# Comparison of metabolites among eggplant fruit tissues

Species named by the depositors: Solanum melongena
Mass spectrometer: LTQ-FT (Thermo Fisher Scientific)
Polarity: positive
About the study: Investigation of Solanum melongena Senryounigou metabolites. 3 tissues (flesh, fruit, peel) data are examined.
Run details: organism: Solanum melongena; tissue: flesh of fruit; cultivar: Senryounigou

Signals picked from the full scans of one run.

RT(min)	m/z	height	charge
0.48	235.181	9.5e3	-
0.87	235.181	8.7e3	-
1.31	235.181	8.4e3	-
2.03	235.181	5.5e3	-
2.58	235.181	5.6e3	1
2.84	380.032	4.4e3	-
3.25	235.180	5.4e3	1
3.57	235.180	5.7e3	-
3.94	380.032	4.3e3	-
4.47	235.180	5.1e3	-
4.74	562.337	6.2e3	2
4.78	265.015	9.3e3	-
4.78	192.063	3.9e3	-
4.81	265.010	3.5e3	-
4.85	563.340	3.7e3	-
4.88	192.062	7.1e3	-
4.88	423.955	4.3e3	-
4.91	265.017	1.4e4	1
4.91	197.041	8.7e3	-
4.91	266.016	7.9e3	-
4.94	192.061	7.1e3	-
4.94	562.839	4.7e3	-
4.94	265.006	3.1e3	-
5.18	1101.701	4.7e3	1
5.23	810.416	7.2e3	2
5.23	376.038	4.8e3	-
5.27	235.182	3.5e3	-
5.37	235.180	4.5e3	-
5.45	1139.615	4.1e3	1
5.45	287.162	3.8e3	-
5.49	1139.654	2.9e4	1
5.53	796.615	6.3e3	-
5.53	1139.700	4.3e3	-
5.57	544.730	1.1e4	-
5.57	794.616	8.1e3	-
5.60	710.655	2.1e4	-
5.60	458.770	2.0e4	-
5.60	374.809	1.7e4	-
5.60	290.847	1.6e4	-
5.60	628.692	1.1e4	-
5.60	542.731	9.9e3	-
5.60	712.652	9.5e3	-
5.60	626.693	9.4e3	-
5.60	460.768	8.7e3	-
5.60	964.538	7.3e3	-
5.60	206.886	7.0e3	-
5.60	878.578	5.6e3	-
5.60	206.887	5.3e3	-
5.60	567.835	5.1e3	-
5.60	376.807	4.9e3	-
5.60	292.845	4.6e3	-
5.60	880.576	4.4e3	-
5.60	290.851	3.8e3	-
5.60	374.799	3.1e3	-
5.64	168.930	3.5e3	-
5.86	293.138	9.9e3	-
5.86	489.193	6.3e3	-
5.86	147.073	5.8e3	-
5.86	147.075	5.5e3	-
5.90	293.146	9.6e4	-
5.90	585.286	3.3e4	-
5.90	293.149	2.5e4	-
5.90	147.076	2.2e4	-
5.90	147.077	1.5e4	-
5.90	293.152	1.4e4	-
5.90	147.077	8.3e3	-
5.90	147.074	5.4e3	-
5.97	810.416	4.5e3	-
6.12	258.110	1.6e4	-
6.12	343.124	3.6e3	-
6.16	325.112	1.5e5	1
6.16	490.177	6.4e3	-
6.20	162.557	6.2e3	2
6.20	505.176	5.1e3	-
6.20	687.175	4.1e3	-
6.20	162.552	3.8e3	-
6.20	649.162	3.6e3	-
6.23	649.218	5.8e4	1
6.23	325.106	4.8e4	1
6.23	325.119	3.1e4	1
6.23	325.099	3.1e4	1
6.23	325.103	2.9e4	1
6.23	325.116	2.9e4	1
6.23	487.166	1.8e4	-
6.23	162.555	1.2e4	2
6.23	325.122	9.9e3	1
6.23	649.235	9.2e3	-
6.23	326.120	9.1e3	-
6.23	342.139	7.8e3	-
6.23	649.248	7.6e3	-
6.23	325.094	6.5e3	-
6.23	162.556	6.3e3	2
6.23	162.557	6.1e3	2
6.23	363.069	5.2e3	-
6.23	504.192	4.9e3	-
6.23	666.245	4.2e3	-
6.23	525.122	4.0e3	-
6.23	162.553	3.8e3	-
6.23	162.553	3.6e3	-
6.23	667.230	3.5e3	-
